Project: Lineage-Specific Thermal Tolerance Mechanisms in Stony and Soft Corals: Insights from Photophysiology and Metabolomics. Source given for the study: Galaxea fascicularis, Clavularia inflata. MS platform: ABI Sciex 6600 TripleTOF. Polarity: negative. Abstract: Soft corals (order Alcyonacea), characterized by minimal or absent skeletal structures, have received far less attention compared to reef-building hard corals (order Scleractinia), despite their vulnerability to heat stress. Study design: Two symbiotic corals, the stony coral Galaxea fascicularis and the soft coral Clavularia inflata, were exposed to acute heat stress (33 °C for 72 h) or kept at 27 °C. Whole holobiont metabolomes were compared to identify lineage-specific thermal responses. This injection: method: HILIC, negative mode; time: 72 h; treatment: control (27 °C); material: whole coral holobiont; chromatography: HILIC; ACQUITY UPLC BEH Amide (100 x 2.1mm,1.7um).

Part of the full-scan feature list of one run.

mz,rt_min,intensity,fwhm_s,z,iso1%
463.1374,3.15,6.1e3,6,-,-
638.2975,3.15,5.8e3,4,-,-
973.6935,3.15,5.3e3,4,-,-
420.0598,3.15,5.1e3,4,-,-
478.7830,3.15,4.8e3,4,-,-
150.0557,3.15,4.7e3,3,-,-
979.4876,3.15,4.5e3,5,-,-
564.3639,3.15,4.4e3,4,-,-
122.0610,3.15,3.2e3,3,-,-
667.2846,3.16,2.1e4,7,-,-
1047.7333,3.16,2.1e4,3,-,-
706.4341,3.16,1.6e4,3,1,37
959.6444,3.16,7.8e3,3,-,-
669.2819,3.16,7.7e3,8,1,34
809.3848,3.16,4.6e3,4,-,-
372.1581,3.16,4.4e3,3,-,-
942.5242,3.16,4.0e3,4,-,-
177.0410,3.16,4.0e3,4,-,-
329.1247,3.16,3.9e3,7,-,-
345.0333,3.16,3.3e3,7,-,-
885.3869,3.16,3.1e3,4,-,-
437.0857,3.16,3.1e3,5,-,-
140.0353,3.16,2.9e3,3,-,-
668.3635,3.16,2.5e3,5,-,-
243.1348,3.17,1.1e4,3,-,-
878.3569,3.17,6.5e3,5,1,48
922.5042,3.17,6.0e3,6,-,-
417.2152,3.17,3.6e3,8,-,-
498.2604,3.17,3.1e3,5,-,-
579.2630,3.17,2.4e3,5,-,-
247.1134,3.17,2.3e3,4,-,-
881.4718,3.18,4.8e3,4,-,-
570.3784,3.18,3.9e3,4,-,-
945.6657,3.19,3.1e4,4,1,48
538.6472,3.19,3.0e4,4,1,30
523.3496,3.19,2.0e4,4,1,32
377.2455,3.19,2.0e4,4,-,-
1179.7046,3.19,1.7e4,4,1,66
1163.7289,3.19,1.6e4,2,1,76
876.6090,3.19,1.5e4,2,1,44
1103.7144,3.19,1.5e4,2,-,-
528.3427,3.19,1.5e4,4,-,-
631.3080,3.19,1.4e4,4,1,27
541.0217,3.19,8.7e3,3,-,-
997.6734,3.19,8.6e3,3,1,53
638.3344,3.19,7.3e3,6,-,-
658.3367,3.19,7.3e3,3,-,-
637.3770,3.19,6.5e3,4,-,-
421.2695,3.19,6.4e3,5,-,-
532.2665,3.19,5.3e3,4,-,-
764.3694,3.19,4.4e3,5,-,-
496.3029,3.19,4.3e3,4,-,-
1020.7628,3.19,3.4e3,3,-,-
468.1101,3.19,2.9e3,7,-,-
570.2937,3.19,2.7e3,4,-,-
735.3573,3.19,2.6e3,6,-,-
526.3153,3.20,2.5e4,3,-,-
919.6499,3.20,2.3e4,4,1,50
422.1915,3.20,1.9e4,3,1,21
500.3064,3.20,1.8e4,4,1,29
624.4224,3.20,1.6e4,2,1,27
159.0924,3.20,1.5e4,3,-,-
921.4997,3.20,1.3e4,7,-,-
1055.7355,3.20,1.2e4,3,1,53
464.8480,3.20,1.1e4,4,1,19
780.3483,3.20,1.0e4,4,1,40
344.2183,3.20,9.2e3,6,1,13
668.2876,3.20,9.0e3,6,-,-
210.0437,3.20,8.0e3,3,-,-
161.0453,3.20,7.2e3,39,-,-
1105.6915,3.20,5.2e3,2,1,47
551.3071,3.20,5.2e3,3,-,-
476.2753,3.20,4.3e3,4,-,-
766.3661,3.20,3.0e3,4,-,-
913.4501,3.20,2.5e3,4,-,-
624.3185,3.21,3.1e4,4,1,30
934.6649,3.21,6.9e3,4,-,-
608.3397,3.22,2.5e4,4,1,43
429.2709,3.22,2.5e4,4,1,24
548.3212,3.22,2.2e4,4,1,37
461.2417,3.22,2.2e4,6,1,32
978.4874,3.22,2.1e4,3,1,31
484.3122,3.22,1.6e4,4,1,28
546.3086,3.22,9.8e3,4,1,48
931.6521,3.22,9.8e3,3,-,-
514.3236,3.22,9.0e3,7,1,24
694.3030,3.22,8.5e3,3,-,-
654.4171,3.22,7.9e3,4,-,-
463.2523,3.22,7.6e3,6,-,-
364.1879,3.22,7.0e3,5,1,30
706.3115,3.22,6.9e3,3,1,60
469.1011,3.22,6.5e3,5,1,25
406.1645,3.22,6.2e3,3,-,-
564.2976,3.22,5.1e3,3,-,-
690.3330,3.22,5.1e3,4,1,54
148.0071,3.22,4.5e3,4,-,-
470.2966,3.22,4.3e3,6,-,-
544.3027,3.22,3.9e3,6,-,-
497.2177,3.22,3.5e3,3,-,-
348.1922,3.22,3.2e3,4,-,-
534.2884,3.22,3.0e3,5,-,-
625.2277,3.22,2.8e3,5,-,-
424.1517,3.22,2.5e3,4,-,-
301.0266,3.23,1.6e4,39,-,-
622.3008,3.23,1.2e4,3,-,-
606.3230,3.23,9.7e3,3,1,34
905.6313,3.23,8.7e3,3,1,42
671.5111,3.23,8.6e3,5,1,33
546.3037,3.23,8.6e3,6,1,56
225.0621,3.23,6.7e3,4,-,-
226.9962,3.23,6.6e3,8,-,-
450.2610,3.23,5.8e3,3,-,-
159.0296,3.23,5.5e3,8,-,-
367.0724,3.23,4.0e3,4,-,-
413.2406,3.23,3.8e3,4,-,-
492.2674,3.23,3.7e3,3,-,-
704.2970,3.23,3.1e3,3,-,-
241.0388,3.23,3.0e3,4,-,-
690.4421,3.23,2.9e3,3,-,-
339.0935,3.23,2.3e3,4,-,-
173.0119,3.24,1.0e4,50,-,-
341.0646,3.24,3.7e3,7,-,-
344.0138,3.24,2.7e3,4,-,-
512.3347,3.26,3.0e4,4,1,27
652.3686,3.26,1.6e4,5,1,38
468.2718,3.26,4.2e3,4,-,-
242.0506,3.26,3.7e3,6,-,-
250.1445,3.26,3.3e3,127,-,-
657.4971,3.27,3.2e4,5,1,44
580.3087,3.27,2.4e4,5,1,39
520.2925,3.27,2.4e4,5,1,37
877.6029,3.27,1.3e4,3,1,49
678.2790,3.27,1.0e4,4,1,43
536.2662,3.27,7.5e3,4,1,27
662.3013,3.27,5.2e3,5,1,59
694.2540,3.27,4.8e3,4,1,28
436.9074,3.27,4.6e3,4,1,28
385.2446,3.27,3.2e3,8,-,-
332.0796,3.27,2.9e3,3,-,-
663.3692,3.27,2.8e3,8,1,46
433.2438,3.27,2.8e3,6,-,-
697.2695,3.27,2.5e3,4,1,62
460.2808,3.27,2.3e3,3,-,-
712.4007,3.27,2.3e3,3,-,-
265.1475,3.28,1.8e4,36,1,13
283.0279,3.28,4.1e3,49,1,29
275.1033,3.28,2.5e3,3,-,-
218.0061,3.29,2.3e4,52,-,-
303.0246,3.29,5.1e3,47,-,-
299.0057,3.30,4.0e3,47,-,-
514.2958,3.30,3.5e3,3,-,-
230.0224,3.30,2.4e3,3,-,-
226.0829,3.31,1.5e4,7,1,10
311.0378,3.31,3.2e3,4,-,-
343.0367,3.32,2.5e4,49,-,-
219.1752,3.32,2.9e3,69,-,-
785.3957,3.33,1.1e4,4,1,42
344.0379,3.33,9.9e3,45,-,-
725.3763,3.33,7.0e3,8,1,41
394.9802,3.33,2.3e3,35,-,-
769.4121,3.34,3.2e3,5,1,40
238.9899,3.34,2.5e3,36,-,-
376.9905,3.34,2.4e3,15,-,-
503.0226,3.34,2.4e3,34,-,-
176.9716,3.34,2.3e3,34,-,-
156.9819,3.34,2.3e3,51,-,-
173.0445,3.35,2.5e3,3,-,-
261.0278,3.36,6.3e3,3,-,-
318.9979,3.36,4.5e3,36,-,-
441.0155,3.36,2.5e3,37,-,-
236.9921,3.38,1.1e4,50,-,-
517.0017,3.38,7.5e3,34,1,31
229.1807,3.38,4.7e3,3,-,-
334.9628,3.38,2.5e3,33,-,-
180.0331,3.39,3.4e3,5,-,-
677.3702,3.39,3.4e3,8,-,-
252.9695,3.39,2.3e3,17,-,-
280.0137,3.40,9.8e3,3,1,13
264.0362,3.40,8.1e3,3,1,22
78.0349,3.40,7.6e3,3,-,-
453.2645,3.40,2.6e3,5,-,-
438.0010,3.40,2.5e3,3,-,-
122.0249,3.41,2.9e4,3,1,8
204.0272,3.41,4.3e3,42,-,-
422.0239,3.41,4.1e3,3,1,24
302.0873,3.41,3.9e3,4,-,-
677.3289,3.41,3.5e3,4,2,85
745.3621,3.41,2.7e3,5,1,42
406.0471,3.41,2.4e3,3,-,-
912.6052,3.42,2.6e4,4,1,58
713.3935,3.42,1.6e4,5,1,35
653.3738,3.42,1.6e4,5,1,35
399.2597,3.42,7.5e3,5,1,20
716.3680,3.42,5.5e3,5,1,50
972.6252,3.42,5.2e3,4,1,68
689.3479,3.42,4.4e3,7,1,36
796.3762,3.42,3.7e3,3,1,39
975.6011,3.42,3.2e3,3,1,53
325.1070,3.42,2.9e3,4,-,-
248.0164,3.42,2.9e3,9,-,-
